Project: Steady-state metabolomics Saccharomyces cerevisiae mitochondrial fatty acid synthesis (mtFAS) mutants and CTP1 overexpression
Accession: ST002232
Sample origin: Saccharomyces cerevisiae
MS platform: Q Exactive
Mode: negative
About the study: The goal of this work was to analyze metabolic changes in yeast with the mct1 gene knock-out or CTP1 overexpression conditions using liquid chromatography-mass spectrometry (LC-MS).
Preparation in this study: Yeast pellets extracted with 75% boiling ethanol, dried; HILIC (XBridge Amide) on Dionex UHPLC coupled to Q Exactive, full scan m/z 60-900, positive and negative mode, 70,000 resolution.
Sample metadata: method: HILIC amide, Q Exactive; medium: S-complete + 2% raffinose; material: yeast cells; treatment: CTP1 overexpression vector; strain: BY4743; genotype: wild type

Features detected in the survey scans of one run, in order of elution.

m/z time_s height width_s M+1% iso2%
413.124 111 2.6e6 3 - -
299.201 111 2.6e6 4 - -
389.291 111 2.6e6 5 - -
239.060 112 1.0e7 3 - -
267.196 112 7.5e6 4 - -
285.207 112 6.0e6 5 - -
171.103 112 3.7e6 4 - -
251.201 112 3.5e6 4 - -
409.190 112 2.2e6 3 - -
126.905 112 1.5e7 1 - -
110.958 112 8.1e6 1 - -
110.976 112 4.3e6 1 - -
82.954 112 4.2e6 1 - -
446.193 113 2.6e6 4 - -
499.364 113 4.1e6 4 - -
421.272 113 2.3e6 5 - -
641.405 113 1.2e7 3 47 15
279.123 113 9.2e6 5 18 -
239.202 113 6.6e6 3 20 -
133.066 113 4.8e6 4 - -
431.301 113 3.2e6 3 - -
337.169 113 3.1e6 4 - -
493.244 113 2.7e6 3 - -
215.165 113 2.6e6 3 - -
159.082 113 2.5e6 3 - -
727.442 114 3.8e6 3 - -
440.208 114 2.7e6 4 - -
134.895 114 1.6e7 1 - -
124.992 114 1.4e7 1 - -
199.007 114 1.3e7 1 - -
110.958 114 1.3e7 1 - -
126.905 114 8.4e6 1 - -
110.976 114 5.6e6 1 - -
269.078 114 4.3e6 2 - -
249.150 114 4.2e6 2 - -
513.122 114 4.2e6 2 - -
445.186 114 4.1e6 2 - -
171.012 114 3.8e6 2 - -
231.175 114 3.3e6 4 - -
128.942 114 3.0e6 2 - -
135.971 114 2.9e6 2 - -
309.171 114 2.9e6 7 - -
117.929 114 2.9e6 2 - -
122.061 114 2.9e6 2 - -
393.241 114 2.8e6 4 26 -
470.182 114 2.8e6 2 - -
329.233 114 2.6e6 2 - -
275.165 114 2.5e6 6 - -
84.951 114 2.4e6 2 - -
485.348 114 2.4e6 4 - -
98.956 114 2.4e6 2 - -
137.987 114 2.3e6 1 - -
318.207 114 2.3e6 3 - -
432.288 115 6.6e6 3 31 -
213.186 115 3.0e6 3 - -
477.167 115 2.4e6 3 - -
335.654 115 2.3e6 3 - -
90.010 115 1.6e7 1 - -
116.026 115 1.2e7 1 - -
225.089 115 1.1e7 1 10 -
210.078 115 9.4e6 1 - -
146.036 115 9.1e6 1 - -
211.074 115 6.8e6 1 - -
155.037 115 6.8e6 1 - -
156.057 115 6.6e6 1 - -
143.036 115 5.2e6 1 - -
212.094 115 5.1e6 1 - -
252.100 115 5.1e6 1 - -
159.031 115 5.0e6 1 - -
120.021 115 4.6e6 1 - -
224.094 115 4.2e6 1 - -
181.052 115 3.8e6 1 - -
223.074 115 3.7e6 1 - -
144.045 115 2.5e6 3 - -
250.085 115 2.5e6 1 - -
335.152 116 6.4e6 3 - -
639.404 116 5.7e6 4 38 -
163.040 116 3.3e6 6 - -
227.028 116 3.2e6 5 - -
283.228 116 3.1e6 5 - -
476.226 116 2.7e6 7 - -
261.016 116 2.6e6 4 - -
110.958 116 1.3e7 1 - -
379.216 116 1.2e7 2 18 -
124.992 116 1.1e7 1 - -
126.905 116 1.0e7 1 - -
136.892 116 7.2e6 3 - -
269.078 116 6.6e6 1 - -
110.976 116 6.0e6 1 - -
82.954 116 5.7e6 1 - -
128.942 116 4.6e6 1 - -
229.044 116 2.6e6 2 - -
424.156 116 2.5e6 3 - -
448.174 117 8.4e6 3 - -
295.228 117 7.9e6 4 21 -
549.075 117 1.3e7 2 25 -
433.317 117 5.8e6 5 25 -
613.373 117 5.5e6 3 46 -
513.122 117 5.0e6 3 41 -
585.356 117 2.2e6 3 - -
165.041 117 4.6e6 3 - -
82.041 117 4.2e6 3 - -
409.190 117 2.4e6 3 - -
423.152 118 1.1e7 3 - -
393.195 118 9.1e6 3 23 -
284.223 118 7.7e6 3 18 -
365.164 118 6.3e6 1 - -
126.905 118 6.3e6 1 - -
326.093 118 5.6e6 3 26 -
234.001 118 5.4e6 1 - -
323.153 118 5.3e6 1 - -
187.134 118 5.0e6 3 - -
395.211 118 4.8e6 2 - -
367.180 118 4.2e6 3 - -
129.056 118 4.1e6 5 - -
323.223 118 3.5e6 3 - -
337.169 118 3.5e6 2 - -
220.147 118 3.3e6 3 - -
155.002 118 3.3e6 2 - -
404.257 118 2.9e6 2 - -
358.993 118 2.6e6 2 - -
185.155 118 2.6e6 2 - -
457.150 118 3.3e6 3 31 -
282.103 118 8.7e6 2 31 -
267.196 118 2.8e6 5 - -
429.301 118 2.7e6 3 35 -
158.061 118 2.4e6 2 - -
82.030 119 5.5e6 1 - -
81.046 119 3.2e6 4 - -
116.026 119 1.4e7 1 - -
146.036 119 1.3e7 1 - -
155.037 119 8.8e6 1 - -
184.063 119 8.1e6 2 - -
173.047 119 7.9e6 2 - -
119.025 119 7.4e6 1 - -
161.047 119 7.2e6 2 - -
143.036 119 7.1e6 1 - -
147.031 119 5.8e6 1 - -
115.030 119 5.5e6 1 - -
82.041 119 5.3e6 1 - -
117.021 119 4.7e6 1 - -
108.021 119 4.5e6 1 - -
170.047 119 4.4e6 1 - -
200.058 119 3.7e6 2 - -
181.052 119 3.6e6 2 - -
199.063 119 3.5e6 2 - -
104.026 119 3.5e6 2 - -
160.063 119 3.5e6 2 - -
141.021 119 3.2e6 2 - -
130.046 119 3.1e6 1 - -
79.030 119 3.1e6 1 - -
132.021 119 3.1e6 2 - -
123.020 119 2.6e6 2 - -
97.041 119 2.5e6 8 - -
144.020 119 2.5e6 1 - -
99.020 120 2.8e6 1 - -
200.072 120 3.0e6 3 - -
215.165 120 1.3e7 2 14 -
285.243 120 1.2e7 3 - -
223.061 120 1.1e7 3 11 -
489.213 120 8.8e6 2 28 -
472.197 120 5.6e6 3 - -
173.118 120 5.5e6 3 - -
256.192 120 4.9e6 3 - -
179.071 120 4.1e6 4 - -
255.197 120 3.5e6 1 - -
441.337 120 3.5e6 2 - -
343.285 120 3.4e6 4 - -
135.045 120 3.1e6 6 - -
311.223 120 3.1e6 7 - -
475.197 120 2.6e6 2 - -
299.026 120 2.3e6 4 - -
580.187 121 2.5e6 4 - -
92.026 121 1.6e7 4 - -
156.057 121 9.4e6 4 13 29
96.057 121 7.3e6 8 - -
82.041 121 6.8e6 3 - -
95.025 121 6.0e6 4 - -
115.030 121 5.5e6 4 - -
108.057 121 4.9e6 7 - -
81.046 121 4.0e6 4 - -
131.045 121 3.7e6 3 - -
138.067 121 3.7e6 6 - -
134.060 121 3.7e6 3 - -
134.073 121 3.4e6 10 - -
137.036 121 3.1e6 4 - -
118.005 121 3.0e6 5 - -
131.041 121 2.9e6 3 - -
94.041 121 2.4e6 3 - -
119.037 121 2.4e6 4 - -
210.078 121 9.9e6 4 - -
173.083 121 9.3e6 4 - -
185.083 121 8.2e6 7 - -
200.094 121 7.4e6 5 - -
212.094 121 6.5e6 3 15 -
252.100 121 5.7e6 3 - -
202.074 121 5.3e6 3 - -
216.089 121 4.4e6 3 - -
188.094 121 4.0e6 4 - -
228.089 121 3.8e6 3 - -
